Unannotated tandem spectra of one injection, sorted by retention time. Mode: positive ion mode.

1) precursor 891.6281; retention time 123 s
891.6311 | 0.260 / 361.3677 | 0.712 / 360.3634 | 1.000

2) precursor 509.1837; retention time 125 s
509.1863 | 1.000 / 492.2272 | 0.100 / 453.1259 | 0.285 / 436.1607 | 0.071 / 435.1575 | 0.029 / 397.0620 | 0.084 / 380.1018 | 0.039 / 379.0981 | 0.023 / 335.1751 | 0.017 / 323.0349 | 0.023 / 321.0257 | 0.046 / 279.1100 | 0.021 / 241.0634 | 0.022 / 223.0531 | 0.150 / 184.0757 | 0.048 / 105.1120 | 0.023 / 104.1076 | 0.076 / 88.1134 | 0.027

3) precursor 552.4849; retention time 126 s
552.4783 | 0.339 / 535.2902 | 0.242 / 511.1998 | 0.821 / 496.3417 | 0.204 / 455.1352 | 1.000 / 88.1124 | 0.062

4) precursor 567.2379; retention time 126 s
567.2362 | 1.000 / 565.4638 | 0.009 / 549.4538 | 0.013 / 549.4422 | 0.021 / 532.4485 | 0.017 / 526.2527 | 0.031 / 507.3360 | 0.008 / 447.2683 | 0.008 / 419.1790 | 0.044 / 102.1296 | 0.007 / 100.1086 | 0.009 / 59.0635 | 0.156

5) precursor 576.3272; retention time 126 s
576.3251 | 1.000 / 531.2751 | 0.701 / 433.1554 | 0.051 / 411.1818 | 0.064 / 397.2027 | 0.133 / 307.1188 | 0.040 / 263.1286 | 0.139 / 133.0654 | 0.080 / 119.0866 | 0.318 / 88.1140 | 0.289

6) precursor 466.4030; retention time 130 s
466.4082 | 1.000 / 449.3640 | 0.294 / 448.3195 | 0.040 / 431.3523 | 0.358 / 423.2872 | 0.023 / 421.3525 | 0.032 / 413.3416 | 0.283 / 406.1947 | 0.058 / 403.3589 | 0.247 / 395.3321 | 0.043 / 389.3435 | 0.047 / 385.3474 | 0.032 / 367.3304 | 0.024 / 346.2145 | 0.034 / 319.2651 | 0.023 / 279.2306 | 0.041 / 239.1490 | 0.112 / 100.1128 | 0.022

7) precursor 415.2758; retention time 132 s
415.2805 | 0.192 / 355.2516 | 0.064 / 355.2188 | 0.153 / 295.1956 | 1.000

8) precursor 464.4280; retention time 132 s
464.4301 | 0.917 / 462.9013 | 0.095 / 447.3508 | 0.296 / 446.3052 | 0.653 / 429.3409 | 0.338 / 411.3277 | 0.087 / 411.3135 | 0.082 / 406.1792 | 0.083 / 401.3408 | 0.251 / 390.2733 | 0.091 / 383.3288 | 0.202 / 310.3118 | 0.666 / 305.2059 | 0.120 / 303.1913 | 0.096 / 292.3013 | 0.998 / 173.0152 | 0.079 / 171.1383 | 1.000 / 88.1129 | 0.846

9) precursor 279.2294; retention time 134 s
279.2259 | 0.381 / 219.0947 | 0.161 / 219.0558 | 0.214 / 219.0151 | 0.059 / 205.0867 | 0.086 / 201.0474 | 0.611 / 196.1073 | 0.053 / 173.0517 | 0.069 / 159.0335 | 0.710 / 158.9984 | 0.401 / 149.0229 | 1.000 / 98.9766 | 0.968

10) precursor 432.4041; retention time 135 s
432.4058 | 1.000 / 415.2104 | 0.164 / 281.1419 | 0.021 / 135.0808 | 0.036 / 119.0853 | 0.081 / 100.1134 | 0.481 / 83.0868 | 0.045

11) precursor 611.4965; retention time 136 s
594.4811 | 0.123 / 576.4708 | 0.158 / 558.4656 | 0.052 / 551.4344 | 1.000 / 524.3734 | 0.847 / 295.1941 | 0.886 / 279.2331 | 0.045 / 184.0732 | 0.075

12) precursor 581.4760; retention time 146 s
581.4756 | 1.000 / 545.3512 | 0.017 / 524.3752 | 0.024 / 523.3680 | 0.019 / 523.3507 | 0.052 / 521.3612 | 0.018 / 521.2796 | 0.066 / 482.3264 | 0.427 / 464.3181 | 0.076 / 460.2262 | 0.056 / 370.3568 | 0.268 / 369.3512 | 0.070 / 341.3053 | 0.142 / 185.0740 | 0.019 / 184.0736 | 0.044 / 59.0642 | 0.050

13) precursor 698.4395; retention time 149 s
698.4373 | 0.833 / 639.3621 | 0.225 / 638.3102 | 1.000 / 638.1582 | 0.041 / 637.3075 | 0.101 / 582.2473 | 0.215 / 581.2411 | 0.053 / 526.1871 | 0.050 / 515.3714 | 0.179

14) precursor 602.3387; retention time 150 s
602.3363 | 1.000 / 585.4583 | 0.016 / 541.2249 | 0.051 / 532.2610 | 0.016 / 504.2991 | 0.011 / 482.1829 | 0.019 / 433.1536 | 0.284 / 377.0934 | 0.062 / 321.0230 | 0.024 / 244.9943 | 0.016 / 100.1124 | 0.095

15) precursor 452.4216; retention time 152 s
435.3684 | 0.496 / 239.1498 | 1.000 / 177.1135 | 0.075 / 133.0867 | 0.275 / 89.0617 | 0.161

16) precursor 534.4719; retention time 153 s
534.4716 | 1.000 / 532.7851 | 0.011 / 517.4277 | 0.007 / 435.3676 | 0.011 / 400.2179 | 0.007 / 239.1489 | 0.021 / 120.0905 | 0.012 / 119.0871 | 0.022 / 100.1138 | 0.134 / 83.0848 | 0.010

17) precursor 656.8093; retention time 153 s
656.8067 | 0.347 / 654.3302 | 0.141 / 640.3116 | 0.309 / 639.3105 | 1.000 / 638.3091 | 0.082 / 637.3047 | 0.904 / 584.2508 | 0.079 / 583.2477 | 0.335 / 582.2457 | 0.097 / 581.2408 | 0.316 / 527.1851 | 0.092 / 525.1805 | 0.083

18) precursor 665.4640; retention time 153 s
665.4611 | 1.000 / 638.3109 | 0.024 / 637.3241 | 0.012 / 637.2982 | 0.019 / 605.4984 | 0.027 / 605.4111 | 0.011 / 582.2505 | 0.014 / 581.2540 | 0.023 / 447.1702 | 0.013 / 184.0777 | 0.018 / 184.0714 | 0.022 / 100.1139 | 0.239 / 83.0876 | 0.015

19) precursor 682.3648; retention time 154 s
682.3618 | 1.000 / 637.3044 | 0.266 / 581.2416 | 0.144 / 525.1786 | 0.027

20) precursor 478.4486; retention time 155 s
478.4453 | 1.000 / 418.1859 | 0.059 / 88.1138 | 0.652 / 88.0757 | 0.050

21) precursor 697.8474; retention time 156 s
697.8450 | 0.177 / 660.2824 | 0.051 / 659.2880 | 0.877 / 638.3096 | 1.000 / 637.3051 | 0.837 / 582.2460 | 0.282 / 581.2418 | 0.295 / 526.1875 | 0.054 / 525.1741 | 0.099 / 100.1130 | 0.054

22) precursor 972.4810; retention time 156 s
972.4805 | 0.253 / 654.3326 | 0.374 / 638.3105 | 0.130 / 637.3036 | 1.000 / 581.2414 | 0.171

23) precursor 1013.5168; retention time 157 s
1013.5153 | 0.359 / 974.9260 | 0.049 / 737.4129 | 0.125 / 736.4095 | 1.000 / 654.3303 | 0.231 / 638.3088 | 0.072 / 637.3042 | 0.924 / 581.2404 | 0.112

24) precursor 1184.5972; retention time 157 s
1184.5968 | 0.441 / 637.3049 | 0.071 / 548.2981 | 0.127 / 531.2737 | 1.000 / 397.2007 | 0.054

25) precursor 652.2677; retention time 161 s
635.2883 | 1.000 / 184.0743 | 0.096

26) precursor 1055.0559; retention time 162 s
1055.0649 | 0.366 / 737.4161 | 0.639 / 736.4096 | 1.000

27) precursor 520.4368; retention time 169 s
503.4121 | 1.000 / 503.3108 | 0.072 / 485.3974 | 0.195 / 467.3892 | 0.165 / 391.2868 | 0.055 / 279.2324 | 0.179 / 251.1995 | 0.043 / 223.1685 | 0.059 / 184.0739 | 0.077 / 102.1289 | 0.081 / 100.1130 | 0.102

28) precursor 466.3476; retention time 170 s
448.3199 | 0.432 / 431.3539 | 0.074 / 423.2862 | 0.055 / 403.3581 | 0.072 / 392.2952 | 0.085 / 312.3266 | 0.505 / 294.3160 | 1.000

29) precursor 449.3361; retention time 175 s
432.3458 | 0.066 / 431.3364 | 0.351 / 404.2286 | 0.064 / 403.3593 | 0.106 / 391.2333 | 0.063 / 368.3268 | 0.068 / 366.2522 | 0.061 / 366.2258 | 0.067 / 366.2108 | 0.121 / 366.1935 | 0.067 / 366.1699 | 0.263 / 350.3323 | 0.158 / 350.1988 | 0.283 / 281.1537 | 0.053 / 213.1803 | 0.062 / 88.1094 | 0.060 / 84.0801 | 0.097 / 59.0625 | 1.000

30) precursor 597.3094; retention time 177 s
597.3054 | 1.000 / 580.5019 | 0.026 / 580.4761 | 0.015 / 579.4959 | 0.094 / 562.4880 | 0.199 / 561.4917 | 0.088 / 544.4820 | 0.067 / 543.4766 | 0.020 / 537.2817 | 0.106 / 526.4783 | 0.017 / 455.1375 | 0.190 / 317.2692 | 0.066 / 299.2519 | 0.028 / 281.2461 | 0.113 / 263.2378 | 0.028 / 245.2287 | 0.016 / 219.1778 | 0.018 / 59.0640 | 0.057

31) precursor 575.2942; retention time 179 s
575.2960 | 0.146 / 557.4612 | 0.194 / 539.4410 | 0.071 / 521.4352 | 0.042 / 515.3327 | 0.063 / 451.1738 | 0.063 / 433.1559 | 1.000 / 377.0939 | 0.226 / 335.1754 | 0.208 / 321.0294 | 0.058 / 215.1413 | 0.046 / 100.1174 | 0.045

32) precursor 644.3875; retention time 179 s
644.3857 | 0.901 / 545.2768 | 0.511 / 531.2722 | 0.080 / 459.2767 | 0.092 / 435.1679 | 1.000 / 379.1082 | 0.081 / 229.0048 | 0.184 / 183.0408 | 0.051

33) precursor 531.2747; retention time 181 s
531.2742 | 1.000 / 411.1790 | 0.076 / 397.2006 | 0.110 / 307.1172 | 0.044 / 263.1276 | 0.086 / 243.1001 | 0.021 / 235.1467 | 0.026 / 133.0651 | 0.092 / 119.0860 | 0.462

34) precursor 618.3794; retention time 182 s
573.3163 | 0.075 / 531.2723 | 0.770 / 411.1786 | 0.048 / 397.2064 | 0.117 / 263.1273 | 0.059 / 161.1309 | 0.055 / 119.0857 | 0.154 / 88.1138 | 1.000 / 88.0779 | 0.173

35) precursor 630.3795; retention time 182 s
630.3785 | 1.000 / 531.2739 | 0.744 / 411.1797 | 0.045 / 397.2030 | 0.083 / 307.1180 | 0.030 / 263.1282 | 0.056 / 133.0653 | 0.036 / 119.0863 | 0.140 / 100.1134 | 0.262

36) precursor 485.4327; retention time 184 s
485.4334 | 1.000 / 468.3115 | 0.054 / 467.3529 | 0.054 / 450.3969 | 0.038 / 450.3834 | 0.038 / 450.3580 | 0.023 / 398.2198 | 0.028 / 384.2430 | 0.042 / 370.3681 | 0.061 / 365.2719 | 0.061 / 335.2047 | 0.043 / 324.2314 | 0.180 / 323.2273 | 0.053 / 307.2504 | 0.052 / 100.1126 | 0.386 / 88.1141 | 0.061 / 83.0909 | 0.032 / 59.0635 | 0.044

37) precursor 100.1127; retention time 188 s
100.1144 | 0.603 / 83.0879 | 0.740 / 55.0581 | 1.000

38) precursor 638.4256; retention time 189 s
638.4278 | 1.000 / 621.4570 | 0.007 / 621.3155 | 0.110 / 603.4846 | 0.015 / 593.3607 | 0.071 / 582.2369 | 0.039 / 526.1863 | 0.014 / 475.2991 | 0.015 / 469.1148 | 0.008 / 363.1687 | 0.021 / 59.0630 | 0.184

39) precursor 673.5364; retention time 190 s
673.5350 | 0.583 / 613.5039 | 0.042 / 389.2638 | 0.059 / 367.2809 | 0.200 / 329.2432 | 1.000

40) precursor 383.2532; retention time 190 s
383.2566 | 0.558 / 323.2268 | 1.000

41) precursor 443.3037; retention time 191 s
383.2821 | 0.053 / 383.2460 | 0.216 / 323.2263 | 1.000 / 309.2109 | 0.257

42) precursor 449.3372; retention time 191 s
449.3362 | 0.970 / 432.3453 | 0.059 / 389.2621 | 0.357 / 367.2822 | 1.000 / 315.2274 | 0.046 / 104.9929 | 0.063 / 59.0632 | 0.312

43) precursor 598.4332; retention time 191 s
581.3776 | 0.121 / 220.1786 | 0.774 / 219.1750 | 1.000

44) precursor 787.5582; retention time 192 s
787.5554 | 1.000 / 727.5396 | 0.273 / 667.5151 | 0.101 / 653.5007 | 0.043 / 635.4979 | 0.040 / 503.2021 | 0.042 / 443.3489 | 0.063 / 443.3085 | 0.048 / 443.2647 | 0.907 / 383.2496 | 0.063 / 309.2136 | 0.121

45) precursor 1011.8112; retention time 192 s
1011.8114 | 1.000 / 727.5369 | 0.105 / 667.5200 | 0.836

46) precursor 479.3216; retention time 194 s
479.3244 | 1.000 / 443.3955 | 0.009 / 419.2247 | 0.022 / 383.2458 | 0.012 / 323.2274 | 0.033 / 309.2094 | 0.030 / 89.1164 | 0.040 / 88.1137 | 0.169 / 88.0770 | 0.037 / 59.0633 | 0.201

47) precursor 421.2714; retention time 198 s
421.2714 | 1.000 / 404.2386 | 0.040 / 386.3364 | 0.066 / 361.0367 | 0.039 / 338.2195 | 0.037 / 326.0480 | 0.031 / 314.0090 | 0.027 / 300.9849 | 0.034 / 257.0051 | 0.059 / 256.9632 | 0.026 / 169.0264 | 0.579 / 143.1534 | 0.025 / 113.0004 | 0.125

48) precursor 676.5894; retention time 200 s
676.5889 | 1.000 / 617.1934 | 0.024 / 617.1639 | 0.029 / 616.4355 | 0.049 / 616.1765 | 0.407 / 577.4852 | 0.053 / 557.1654 | 0.023 / 100.1126 | 0.154

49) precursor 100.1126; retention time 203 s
100.1150 | 0.603 / 83.0879 | 0.711 / 55.0580 | 1.000 / 53.0417 | 0.042

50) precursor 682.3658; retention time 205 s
682.3659 | 1.000 / 665.3889 | 0.018 / 665.3451 | 0.119 / 637.3369 | 0.189 / 637.2802 | 0.017 / 619.4440 | 0.010 / 581.2869 | 0.025 / 581.2610 | 0.031 / 531.2811 | 0.052 / 531.2593 | 0.015 / 441.1870 | 0.011 / 397.1959 | 0.012 / 353.1950 | 0.017 / 237.1650 | 0.031 / 133.0647 | 0.028 / 119.0842 | 0.033 / 113.0957 | 0.018 / 59.0637 | 0.050

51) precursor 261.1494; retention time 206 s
261.1483 | 0.072 / 244.1211 | 0.174 / 233.1236 | 0.102 / 220.1029 | 0.198 / 219.0854 | 0.165 / 201.0644 | 0.279 / 200.0538 | 0.126 / 178.0593 | 0.089 / 160.0372 | 0.410 / 160.0002 | 0.127 / 159.0330 | 0.182 / 159.0000 | 0.168 / 141.0427 | 0.119 / 139.9962 | 0.295 / 139.0012 | 0.079 / 99.9800 | 0.289 / 98.9763 | 1.000 / 71.9516 | 0.057

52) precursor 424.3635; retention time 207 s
424.3628 | 0.642 / 407.3398 | 0.490 / 364.2249 | 0.162 / 325.2881 | 1.000 / 325.1859 | 0.085 / 323.2239 | 0.488 / 322.9956 | 0.068 / 308.2598 | 0.066 / 239.1470 | 0.731 / 214.9872 | 0.055 / 208.1716 | 0.272 / 154.0967 | 0.070 / 149.0194 | 0.056 / 133.0932 | 0.054 / 133.0809 | 0.076 / 100.1126 | 0.111 / 89.0613 | 0.105 / 88.1140 | 0.170

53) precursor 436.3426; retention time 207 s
436.3384 | 1.000 / 391.2819 | 0.712 / 279.1597 | 0.089 / 261.1462 | 0.053 / 167.0342 | 0.097 / 149.0237 | 0.561

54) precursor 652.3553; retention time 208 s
652.3531 | 1.000 / 635.3519 | 0.032 / 593.1341 | 0.013 / 592.1978 | 0.009 / 565.2609 | 0.022 / 279.1208 | 0.006 / 262.1112 | 0.006 / 100.1136 | 0.016 / 88.1133 | 0.134 / 88.0796 | 0.022

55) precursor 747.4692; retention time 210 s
747.4788 | 1.000 / 730.4368 | 0.209 / 687.4427 | 0.043 / 685.4285 | 0.036 / 674.3817 | 0.418 / 618.3182 | 0.879 / 600.3145 | 0.047 / 562.2533 | 0.406 / 506.1940 | 0.470 / 456.2101 | 0.090 / 400.1571 | 0.051 / 276.0994 | 0.102 / 178.0971 | 0.038 / 177.0909 | 0.101

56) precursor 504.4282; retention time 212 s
504.4288 | 0.465 / 469.3524 | 0.047 / 446.3763 | 0.485 / 428.3661 | 1.000 / 165.0923 | 0.059

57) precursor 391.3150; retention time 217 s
279.1594 | 0.080 / 167.0339 | 0.138 / 149.0233 | 1.000

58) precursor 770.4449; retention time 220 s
770.4440 | 1.000 / 752.5098 | 0.030 / 671.3168 | 0.007 / 431.2489 | 0.017 / 431.2225 | 0.017 / 380.3197 | 0.016 / 379.2882 | 0.016 / 184.0743 | 0.035 / 100.1166 | 0.019

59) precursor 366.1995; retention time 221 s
366.2010 | 0.343 / 349.2986 | 0.041 / 324.1945 | 0.090 / 279.0937 | 1.000 / 223.1024 | 0.090 / 201.0422 | 0.127 / 181.0582 | 0.074 / 88.1135 | 0.358

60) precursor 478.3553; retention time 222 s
88.1137 | 1.000 / 88.0766 | 0.109

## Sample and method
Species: Homo sapiens
Material: plasma
Treatment: peak exercise
Method: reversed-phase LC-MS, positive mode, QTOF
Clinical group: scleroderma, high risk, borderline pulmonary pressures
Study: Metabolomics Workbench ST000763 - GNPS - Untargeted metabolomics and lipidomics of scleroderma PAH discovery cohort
